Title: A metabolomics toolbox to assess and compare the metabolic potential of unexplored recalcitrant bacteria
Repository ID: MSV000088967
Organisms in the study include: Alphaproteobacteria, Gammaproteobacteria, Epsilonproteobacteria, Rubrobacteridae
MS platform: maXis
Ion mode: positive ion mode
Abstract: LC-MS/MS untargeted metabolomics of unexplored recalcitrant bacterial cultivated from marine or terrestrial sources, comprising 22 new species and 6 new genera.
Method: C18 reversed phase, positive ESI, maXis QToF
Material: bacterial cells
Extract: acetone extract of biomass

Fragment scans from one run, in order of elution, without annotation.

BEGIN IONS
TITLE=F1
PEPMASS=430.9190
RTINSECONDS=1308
90.9768 720
158.9642 861
226.9520 999
429.3200 191
END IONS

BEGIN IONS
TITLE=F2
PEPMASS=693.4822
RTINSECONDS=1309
90.9767 73
226.9518 105
690.9930 39
691.4984 40
693.4834 999
END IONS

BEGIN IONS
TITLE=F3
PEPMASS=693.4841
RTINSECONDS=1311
90.9768 45
226.9514 70
693.4833 999
END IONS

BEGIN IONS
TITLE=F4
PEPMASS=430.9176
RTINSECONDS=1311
90.9767 733
158.9642 889
226.9522 999
429.3196 260
END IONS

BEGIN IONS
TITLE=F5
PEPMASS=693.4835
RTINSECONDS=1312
90.9763 36
226.9520 73
265.9632 25
309.2794 23
691.0004 40
691.5049 24
693.4842 999
END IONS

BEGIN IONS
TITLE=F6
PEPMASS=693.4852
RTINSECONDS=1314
90.9771 42
226.9514 62
309.2784 22
690.9990 25
693.4828 999
END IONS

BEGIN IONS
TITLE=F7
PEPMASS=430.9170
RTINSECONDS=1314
90.9767 671
158.9642 747
226.9516 999
429.3192 238
END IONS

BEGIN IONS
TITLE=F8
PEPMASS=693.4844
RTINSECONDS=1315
90.9770 24
226.9507 43
690.9983 16
691.5005 22
693.4835 999
END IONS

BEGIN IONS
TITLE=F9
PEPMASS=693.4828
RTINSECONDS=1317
90.9772 23
226.9510 38
311.2964 19
691.4995 21
693.4823 999
END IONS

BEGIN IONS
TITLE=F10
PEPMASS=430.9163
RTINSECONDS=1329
90.9767 621
158.9642 805
226.9517 999
227.9553 44
429.3185 213
END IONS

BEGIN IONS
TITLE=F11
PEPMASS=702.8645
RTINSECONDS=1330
90.9767 345
158.9636 94
226.9517 999
294.9400 82
362.9265 188
430.9151 65
END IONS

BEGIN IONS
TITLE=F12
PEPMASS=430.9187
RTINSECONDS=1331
90.9766 681
158.9641 870
226.9518 999
429.3175 184
END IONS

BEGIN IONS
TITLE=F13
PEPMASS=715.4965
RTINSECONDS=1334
226.9508 87
242.9247 35
715.4959 999
END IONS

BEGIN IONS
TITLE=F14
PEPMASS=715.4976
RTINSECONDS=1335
90.9767 38
129.9879 39
226.9511 50
265.9624 52
713.5101 44
715.4962 999
END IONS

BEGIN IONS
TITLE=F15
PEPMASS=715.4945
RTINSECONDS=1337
90.9766 32
226.9519 45
265.9622 30
309.2805 26
713.0108 31
713.5141 90
715.4959 999
END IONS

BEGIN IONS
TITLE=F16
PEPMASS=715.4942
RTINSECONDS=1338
90.9768 27
226.9516 46
242.9256 22
265.9632 41
713.0099 27
713.5165 60
715.4965 999
END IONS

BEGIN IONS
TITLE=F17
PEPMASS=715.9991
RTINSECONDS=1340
90.9772 46
226.9519 72
242.9257 25
713.5137 35
715.9984 999
END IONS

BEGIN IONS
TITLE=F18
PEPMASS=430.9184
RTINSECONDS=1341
90.9767 627
158.9642 759
226.9519 999
429.3200 157
END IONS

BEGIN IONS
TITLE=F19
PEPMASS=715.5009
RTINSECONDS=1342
226.9513 52
265.9619 33
713.0143 37
713.5140 33
715.4971 999
END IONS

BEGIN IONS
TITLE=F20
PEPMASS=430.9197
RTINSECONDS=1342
90.9766 642
158.9641 837
226.9513 999
429.3181 226
END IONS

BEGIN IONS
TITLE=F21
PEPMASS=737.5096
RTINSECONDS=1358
90.9765 155
129.9879 48
158.9643 108
226.9515 279
265.9626 81
362.9274 74
430.9110 59
737.5098 999
END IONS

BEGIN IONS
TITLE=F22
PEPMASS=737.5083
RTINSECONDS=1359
90.9767 122
129.9881 35
158.9641 70
226.9519 193
265.9629 52
362.9273 45
430.9136 37
737.5091 999
END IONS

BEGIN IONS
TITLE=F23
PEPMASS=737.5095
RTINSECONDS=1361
90.9765 80
129.9879 36
226.9509 91
265.9626 49
309.2792 43
737.5098 999
END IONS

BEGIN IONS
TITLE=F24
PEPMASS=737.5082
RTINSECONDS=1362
90.9771 51
226.9512 69
309.2784 29
737.5090 999
END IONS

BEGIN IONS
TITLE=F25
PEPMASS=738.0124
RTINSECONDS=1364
90.9765 78
158.9648 66
226.9521 169
265.9626 120
362.9267 67
401.9373 74
430.9148 61
738.0112 999
END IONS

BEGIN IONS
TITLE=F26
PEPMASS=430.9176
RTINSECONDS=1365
90.9768 627
158.9645 841
226.9522 999
429.3191 136
END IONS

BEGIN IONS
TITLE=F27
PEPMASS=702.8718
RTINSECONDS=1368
90.9769 375
158.9648 80
226.9520 999
227.9550 48
294.9393 104
362.9265 239
430.9150 99
700.5052 58
END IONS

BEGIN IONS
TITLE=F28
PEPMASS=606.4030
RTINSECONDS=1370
85.9976 66
90.9768 255
129.9873 200
158.9647 40
226.9520 367
265.9631 707
266.9656 50
362.9276 48
401.9380 57
606.4030 999
END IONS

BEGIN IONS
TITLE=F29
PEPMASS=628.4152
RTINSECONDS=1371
226.9511 52
628.4164 999
END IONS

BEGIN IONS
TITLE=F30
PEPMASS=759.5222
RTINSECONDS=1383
90.9769 92
226.9518 100
759.5225 999
END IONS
